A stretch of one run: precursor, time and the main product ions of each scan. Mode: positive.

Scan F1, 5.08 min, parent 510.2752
294.1401 0.35
325.1674 0.24
333.1766 0.29
351.1852 0.46
369.1924 0.82
370.1932 0.26
375.1654 0.42
387.2069 1.00
388.2098 0.28
501.2723 0.23

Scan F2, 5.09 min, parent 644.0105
349.1672 0.09
369.2446 0.09
374.0002 0.08
382.8540 0.09
417.2841 0.09
468.8538 0.10
481.1646 0.09
623.8193 0.09
629.2922 0.10
644.0119 1.00

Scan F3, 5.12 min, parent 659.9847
218.2040 0.18
227.1250 0.61
245.1369 1.00
255.0863 0.17
309.2400 0.92
310.2500 0.29
479.3340 0.45
480.3326 0.35
481.3289 0.48
624.7749 0.21

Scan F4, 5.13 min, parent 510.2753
229.0809 0.48
247.0897 0.33
285.1357 0.36
309.1739 0.43
343.1784 1.00
347.1557 0.37
351.1849 0.34
367.1714 0.36
369.1948 0.82
387.2077 0.75

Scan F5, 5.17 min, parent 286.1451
163.0268 0.46
177.0977 0.43
196.1006 0.47
214.1223 0.71
223.1210 0.45
250.1119 0.43
255.0965 0.43
261.9223 0.55
277.1373 0.45
286.1464 1.00

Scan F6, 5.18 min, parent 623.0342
331.9530 0.18
351.9606 0.15
393.9670 0.22
413.9809 0.20
455.9896 0.16
475.9916 0.19
477.9871 0.27
540.0034 0.79
558.0128 0.30
623.0318 1.00

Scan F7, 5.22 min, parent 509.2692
219.0502 0.33
307.1551 0.76
325.1679 1.00
343.1807 0.96
369.1966 0.72
375.1678 0.33
387.2092 0.75
428.2347 0.51
428.7392 0.64
509.2662 0.31

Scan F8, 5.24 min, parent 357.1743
209.0470 0.26
227.0554 0.31
245.0735 0.43
263.0853 0.36
272.1292 0.29
307.1600 0.48
325.1690 1.00
326.1743 0.17
343.1791 0.80
344.1816 0.35

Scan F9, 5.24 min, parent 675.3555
223.2001 0.08
227.1257 0.10
245.1351 0.10
251.1992 0.15
325.2347 0.31
326.2478 0.13
495.3274 0.45
496.3344 0.20
513.3009 0.17
675.3558 1.00

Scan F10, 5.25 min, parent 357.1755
209.0512 0.12
227.0566 0.37
245.0672 0.52
263.0845 0.18
272.1330 0.14
307.1564 0.30
308.1595 0.20
325.1701 0.75
343.1798 1.00
344.1861 0.12

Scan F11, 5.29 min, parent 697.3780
214.0618 0.05
243.0948 0.06
382.3553 0.05
429.1757 0.13
461.7997 0.05
509.2743 0.17
510.2746 0.05
643.3781 0.05
695.3646 0.05
697.3772 1.00

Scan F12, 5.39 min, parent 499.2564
251.2042 0.35
309.1712 0.43
325.1663 1.00
331.1578 0.34
343.1804 0.49
344.1533 0.41
347.1563 0.69
349.1669 0.50
351.1709 0.53
365.1668 0.46

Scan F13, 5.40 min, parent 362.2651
236.9031 0.13
243.8707 0.14
245.0667 0.09
253.9168 0.08
262.1493 0.10
275.8548 0.08
297.0183 0.08
329.8864 0.08
338.9030 0.13
362.2636 1.00

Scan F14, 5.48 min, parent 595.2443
246.9617 0.05
264.9685 0.15
282.9779 0.13
300.9900 0.09
313.2054 0.07
331.2147 0.19
369.2309 0.04
375.0241 0.06
535.2307 0.09
595.2443 1.00

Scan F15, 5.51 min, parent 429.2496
241.1065 0.23
251.0999 0.38
269.1034 0.30
287.1230 0.25
309.1819 0.27
327.1779 0.21
333.1685 0.25
351.1819 0.44
369.1936 1.00
387.2042 0.63

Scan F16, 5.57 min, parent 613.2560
344.1705 0.30
383.1598 0.33
401.7023 0.33
420.1146 0.29
426.3305 0.29
444.2170 0.27
497.1213 0.36
528.1629 0.27
574.2418 0.32
595.2457 1.00

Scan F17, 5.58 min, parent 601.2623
243.0400 0.04
270.9901 0.08
344.8212 0.05
378.0317 0.05
438.2185 0.05
443.0624 0.05
450.3351 0.05
471.1340 0.05
529.4822 0.04
601.2638 1.00

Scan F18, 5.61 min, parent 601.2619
244.9171 0.04
270.0520 0.04
270.9871 0.16
331.8653 0.04
369.2101 0.04
452.7894 0.04
475.4608 0.05
598.2583 0.05
599.3815 0.04
601.2626 1.00

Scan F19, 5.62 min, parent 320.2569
212.8604 0.29
223.9381 0.20
224.8835 0.29
234.0956 0.18
240.8835 0.23
252.8717 0.27
275.1142 0.20
283.8954 0.23
300.9090 0.26
320.2555 1.00

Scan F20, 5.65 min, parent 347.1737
228.0610 0.39
266.1497 0.29
275.1488 0.42
293.0508 1.00
294.0545 0.23
311.0657 0.61
325.1754 0.23
331.2197 0.29
343.1850 0.24
347.1726 0.31

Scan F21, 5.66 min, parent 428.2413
251.0887 0.15
287.1192 0.16
307.1604 0.38
325.1688 1.00
326.1741 0.19
343.1786 0.82
344.1787 0.18
351.1876 0.24
369.1912 0.27
387.2067 0.27

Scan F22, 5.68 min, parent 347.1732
228.0684 0.16
244.0997 0.15
273.1721 0.20
275.1549 0.21
295.1940 0.27
307.1527 0.51
313.2115 0.17
325.1713 1.00
327.1789 0.15
343.1814 0.72

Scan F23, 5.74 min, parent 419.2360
241.0715 0.54
255.0965 0.35
279.1171 0.40
286.1339 0.24
286.8730 0.25
291.1635 0.35
309.1803 1.00
310.1816 0.30
327.1825 0.45
349.1721 0.39

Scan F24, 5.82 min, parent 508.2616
272.1301 0.36
274.0864 0.30
313.2708 0.48
325.1671 0.31
383.1665 0.33
419.1739 1.00
420.7419 0.30
437.1888 0.31
490.7462 0.31
508.2613 0.41

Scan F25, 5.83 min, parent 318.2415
187.9129 0.19
243.0948 0.18
251.9096 0.18
256.8711 0.18
260.9360 0.24
269.1100 0.20
269.9158 0.16
274.2584 0.17
286.9323 0.23
318.2422 1.00

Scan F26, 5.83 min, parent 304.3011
154.9416 0.10
206.8764 0.09
212.2322 0.43
238.9384 0.16
244.9370 0.13
245.8657 0.19
260.9225 0.23
265.9196 0.17
269.1414 0.19
304.3048 1.00

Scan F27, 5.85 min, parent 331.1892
216.0624 0.19
224.8870 0.13
241.0715 0.16
246.8763 0.14
258.9287 0.20
263.8811 0.17
265.8988 0.15
268.8695 0.13
304.0576 0.17
331.1865 1.00

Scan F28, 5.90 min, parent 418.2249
307.1555 0.36
325.1681 1.00
327.1802 0.57
329.1366 0.44
331.1522 0.40
343.1826 0.78
347.1640 0.66
348.1545 0.43
349.1681 0.42
365.1651 0.41

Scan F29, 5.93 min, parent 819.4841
302.6808 0.07
311.2468 0.08
479.2679 0.06
509.2706 0.11
519.8310 0.07
552.2792 0.09
588.6810 0.06
601.3066 0.07
747.1638 0.07
819.4874 1.00

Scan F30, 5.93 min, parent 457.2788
230.0751 0.10
313.0826 0.07
321.8507 0.07
326.8907 0.09
332.8415 0.07
333.9472 0.07
335.8253 0.07
360.8532 0.13
389.2541 0.07
457.2782 1.00

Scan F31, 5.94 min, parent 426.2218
241.0595 0.47
295.8330 0.37
312.8345 0.31
313.2067 0.37
320.1832 0.30
325.1695 0.62
326.1420 0.33
331.2183 0.37
343.1803 1.00
344.1806 0.47

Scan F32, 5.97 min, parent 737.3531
282.9787 0.24
300.9933 0.22
313.2672 0.21
349.1791 0.37
390.8606 0.19
479.1017 0.19
509.3423 1.00
547.0661 0.22
577.2281 0.19
737.3457 0.37

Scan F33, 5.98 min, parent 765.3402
245.0683 0.17
263.0852 0.11
282.9870 0.23
313.2673 0.16
527.1042 0.10
539.3288 0.12
577.2276 0.38
595.2430 0.17
763.3383 0.16
765.3406 1.00

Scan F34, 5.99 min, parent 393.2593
215.1077 0.24
299.9809 0.36
313.8501 0.21
324.3485 0.21
327.0059 0.25
329.8941 0.22
338.0602 0.25
362.0773 0.21
369.2079 0.38
393.2557 1.00

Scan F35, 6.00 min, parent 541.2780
280.1273 0.10
284.0136 0.10
288.1105 0.09
343.1807 0.10
366.0667 0.11
412.2009 0.10
441.1859 0.11
519.7003 0.10
539.3215 0.27
541.2775 1.00

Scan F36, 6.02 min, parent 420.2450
291.1700 0.56
309.1718 0.55
327.1904 0.29
333.1739 0.84
334.1786 0.46
344.1823 0.27
349.1692 0.27
351.1818 1.00
352.1816 0.48
369.2019 0.35

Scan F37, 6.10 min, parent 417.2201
241.0735 0.43
261.1059 0.43
285.1057 0.27
309.1718 0.47
325.1686 0.98
331.1700 0.30
343.1771 1.00
344.1854 0.28
351.1887 0.36
367.1744 0.50

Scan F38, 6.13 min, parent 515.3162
190.0862 0.04
219.0523 0.05
222.0628 0.05
349.1513 0.06
408.1801 0.04
449.4587 0.05
464.1314 0.04
492.7393 0.05
513.2913 0.05
515.3182 1.00

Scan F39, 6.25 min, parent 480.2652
266.1379 0.41
291.1636 0.57
309.1820 0.54
310.1844 0.42
327.1828 0.44
336.1505 1.00
345.1577 0.53
462.2555 0.80
462.7534 0.71
470.2445 0.44

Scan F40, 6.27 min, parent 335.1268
191.0190 0.05
248.8936 0.06
256.8609 0.07
269.8948 0.05
273.1616 0.06
276.9005 0.08
295.9097 0.05
297.0622 0.06
308.1618 0.06
335.1279 1.00

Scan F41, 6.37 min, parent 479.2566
263.1223 0.14
272.1301 0.13
307.1533 0.36
309.2379 0.18
325.1665 1.00
326.1666 0.25
343.1794 0.80
344.1570 0.41
344.6509 0.19
345.1507 0.13

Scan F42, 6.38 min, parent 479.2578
228.0587 0.13
307.1566 0.61
325.1678 0.89
326.1680 0.20
343.1794 1.00
344.1546 0.52
345.1600 0.13
389.2224 0.14
470.2525 0.13
470.7492 0.24

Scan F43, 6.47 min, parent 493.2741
291.1714 0.36
309.1732 0.81
331.1704 0.39
335.1877 1.00
336.1572 0.45
343.1796 0.27
349.1583 0.41
353.1998 0.41
475.2637 0.75
475.7609 0.72

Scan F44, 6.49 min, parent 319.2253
216.9722 1.00
219.1314 0.63
240.1816 0.49
245.8757 0.56
254.8726 0.63
260.0994 0.56
266.9497 0.71
272.0565 0.51
290.8871 0.56
296.9084 0.49

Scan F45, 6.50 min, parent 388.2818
240.1322 0.05
301.9161 0.04
305.8163 0.04
314.8446 0.04
347.1927 0.06
359.8972 0.05
384.3481 0.05
385.3505 0.19
386.3573 0.05
388.2802 1.00

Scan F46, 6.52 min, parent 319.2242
172.8647 0.81
216.8595 0.67
222.0913 0.69
225.0747 0.72
232.9390 0.81
248.9438 1.00
249.1853 0.64
254.9234 0.67
295.1755 0.78
307.0773 0.69

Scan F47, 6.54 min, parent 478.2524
177.0892 0.14
272.1301 0.26
307.1568 0.57
325.1705 1.00
343.1806 0.89
344.1635 0.48
344.6500 0.35
345.1502 0.18
397.2242 0.29
474.3572 0.16

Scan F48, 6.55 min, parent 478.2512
263.1248 0.33
307.1571 0.34
316.1948 0.30
325.1703 0.85
326.1748 0.25
343.1794 0.91
344.1564 1.00
344.6548 0.33
397.2217 0.55
478.2481 0.48

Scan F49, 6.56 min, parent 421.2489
307.1524 0.22
325.1735 0.47
326.1660 0.23
343.1812 0.42
344.1715 0.26
351.1804 0.31
353.1996 0.31
354.1999 0.24
369.1921 0.23
419.2741 1.00

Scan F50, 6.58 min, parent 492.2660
259.0826 0.29
309.1697 0.31
325.1712 0.44
333.1710 0.30
343.1839 0.40
345.6591 0.28
351.1838 1.00
369.2016 0.35
483.2595 0.52
483.7680 0.59

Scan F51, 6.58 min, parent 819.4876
309.2336 0.06
420.2321 0.05
509.2697 0.15
510.2751 0.06
511.2827 0.10
591.4941 0.08
693.3848 0.13
707.4006 0.14
817.4724 0.25
819.4868 1.00

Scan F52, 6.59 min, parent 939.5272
251.1982 0.11
313.2744 0.09
344.1566 0.09
346.6940 0.08
671.3332 0.25
672.3148 0.14
748.6282 0.08
777.4995 0.13
936.6011 0.10
939.5320 1.00

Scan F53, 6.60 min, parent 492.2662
307.1606 0.39
325.1653 1.00
333.1716 0.38
336.1513 0.36
343.1784 0.96
344.1588 0.30
351.1823 0.71
353.1555 0.32
357.1499 0.43
369.1967 0.50

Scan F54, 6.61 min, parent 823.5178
309.1697 0.06
509.2701 0.15
511.2879 0.24
527.2827 0.09
539.3138 0.10
553.3047 0.10
819.4893 0.14
820.5038 0.21
821.5057 0.73
823.5193 1.00

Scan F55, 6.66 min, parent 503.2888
211.0613 0.28
269.1032 0.34
294.1360 0.50
313.2756 0.38
351.1827 0.75
366.1504 0.32
369.1953 1.00
370.1912 0.31
375.1671 0.52
387.2041 0.60

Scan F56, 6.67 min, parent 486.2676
256.0610 0.34
307.1520 0.32
321.1663 0.39
325.1721 1.00
344.1677 0.35
351.1592 0.32
357.1915 0.92
383.1659 0.32
396.7319 0.47
414.4632 0.32

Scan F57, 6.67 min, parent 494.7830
291.1576 0.28
307.1649 0.35
309.1748 0.36
325.1683 0.81
336.1529 0.31
337.1994 0.54
343.1806 1.00
350.1696 0.41
476.2727 0.52
477.2727 0.30

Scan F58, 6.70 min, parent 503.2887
229.0783 0.36
255.0931 0.32
313.2693 0.46
325.1701 0.40
333.1783 0.32
343.1865 0.62
351.1791 0.58
356.1849 0.30
369.1928 1.00
387.2137 0.54

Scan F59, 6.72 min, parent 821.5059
333.2038 0.09
419.2374 0.03
509.2750 0.08
511.2834 0.13
527.2961 0.03
551.2731 0.05
555.3063 0.03
818.4904 0.05
819.4874 0.11
821.5059 1.00

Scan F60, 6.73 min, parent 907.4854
301.0063 0.20
351.1831 0.15
369.1863 0.17
552.6565 0.16
577.2377 0.36
578.2505 0.17
596.2620 0.17
904.4613 0.22
905.4609 0.42
907.4818 1.00

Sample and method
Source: Cyanobacteria
Mass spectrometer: microTOF LC
Preparation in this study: Crude extracts and 75% and 100% MeOH fractions after C8 chromatography; analysed by LC-MS on a microTOF LC instrument.
Method: microTOF LC
Material: culture extract
Setting: freshwater
Project: Freshwater Cyanobacteria Crudes and Fractions University of Hawaii at Manoa
